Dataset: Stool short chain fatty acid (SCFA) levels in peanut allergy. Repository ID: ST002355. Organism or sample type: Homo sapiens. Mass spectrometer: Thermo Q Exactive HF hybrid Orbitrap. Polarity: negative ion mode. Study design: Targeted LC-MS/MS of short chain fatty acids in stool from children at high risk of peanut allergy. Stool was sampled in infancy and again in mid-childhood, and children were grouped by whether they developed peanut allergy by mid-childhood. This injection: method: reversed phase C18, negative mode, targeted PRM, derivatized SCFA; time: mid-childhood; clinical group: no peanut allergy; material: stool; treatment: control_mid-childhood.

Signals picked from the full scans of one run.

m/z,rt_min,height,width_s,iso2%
336.081,8.24,1.1e4,2,-
376.904,8.25,1.1e4,27,-
179.980,8.25,5.1e3,12,-
320.977,8.25,1.4e4,3,-
248.909,8.25,1.4e4,8,-
185.081,8.25,1.3e4,4,-
248.900,8.25,1.0e4,61,-
305.918,8.25,8.8e3,58,-
249.934,8.25,7.6e3,4,-
222.911,8.25,6.6e3,48,-
165.055,8.25,6.2e3,35,-
433.871,8.26,1.8e4,25,-
494.120,8.26,1.4e4,3,-
250.145,8.26,1.3e4,62,-
232.764,8.26,1.2e4,4,-
333.898,8.26,1.2e4,19,-
235.861,8.26,1.0e4,2,-
250.965,8.26,9.1e3,18,-
200.919,8.26,8.4e3,10,-
180.929,8.26,8.2e3,3,-
339.127,8.26,6.3e3,6,-
343.894,8.26,6.1e3,3,-
385.880,8.26,5.5e3,3,-
199.939,8.26,8.4e3,61,-
197.081,8.26,6.1e3,20,-
180.923,8.26,6.1e3,2,-
162.912,8.26,6.0e3,5,-
193.926,8.26,5.2e3,12,-
153.932,8.26,5.1e3,8,-
322.893,8.26,5.1e3,3,-
356.924,8.27,6.8e3,61,-
295.080,8.27,6.0e3,2,-
283.101,8.27,5.6e3,6,-
204.956,8.27,5.4e3,10,-
279.955,8.27,8.2e3,28,-
240.911,8.27,7.2e3,12,-
218.970,8.28,1.2e4,37,-
399.920,8.28,1.1e4,53,-
225.048,8.28,1.6e4,2,-
365.889,8.28,6.4e3,7,-
339.908,8.29,1.0e4,12,-
174.915,8.29,8.5e3,1,-
171.027,8.29,8.4e3,30,-
257.103,8.29,6.2e3,4,-
325.112,8.29,5.7e3,4,-
183.027,8.29,5.6e3,35,-
392.870,8.29,4.9e3,14,-
224.883,8.29,4.9e3,2,-
360.858,8.29,5.7e3,2,-
377.867,8.29,5.7e3,3,-
218.982,8.29,1.2e4,63,-
384.885,8.29,4.6e3,2,-
445.112,8.30,1.2e4,3,-
228.994,8.30,8.2e3,42,-
254.906,8.30,8.2e3,59,-
424.818,8.30,4.9e3,4,-
299.132,8.30,8.6e3,7,-
325.906,8.30,7.7e3,18,-
386.863,8.30,6.8e3,23,-
273.923,8.30,5.1e3,7,-
207.918,8.30,4.9e3,3,-
226.918,8.31,1.5e4,61,-
222.915,8.31,1.1e4,58,-
215.128,8.31,5.5e3,12,-
321.943,8.31,5.2e3,7,-
457.123,8.31,5.0e3,2,-
184.889,8.31,4.8e3,3,-
166.942,8.31,4.7e3,4,-
239.129,8.31,4.7e3,4,-
247.924,8.31,1.4e4,61,-
358.861,8.31,5.4e3,16,-
427.858,8.32,9.9e3,32,-
235.990,8.32,9.4e3,13,-
282.950,8.32,8.9e3,47,-
227.038,8.32,8.2e3,59,-
287.906,8.32,7.3e3,48,-
296.148,8.32,5.7e3,2,-
291.884,8.33,1.1e4,61,-
180.930,8.33,7.3e3,2,-
290.903,8.33,6.3e3,17,-
391.045,8.33,5.0e3,5,-
297.117,8.33,1.6e4,5,-
345.902,8.33,7.0e3,15,-
294.885,8.33,6.8e3,60,-
323.057,8.33,2.1e4,9,-
265.890,8.33,1.6e4,63,-
299.026,8.33,7.8e3,3,-
402.899,8.33,6.3e3,13,-
314.924,8.33,6.1e3,3,-
322.893,8.33,5.3e3,4,-
393.082,8.34,8.0e3,3,-
259.909,8.34,5.1e3,9,-
244.888,8.34,4.6e3,5,-
433.837,8.36,5.5e3,3,-
237.924,8.36,4.8e3,9,-
174.914,8.37,1.2e4,2,-
257.065,8.37,1.0e4,9,-
235.863,8.37,9.0e3,4,-
156.915,8.37,5.3e3,6,-
201.076,8.37,4.9e3,19,-
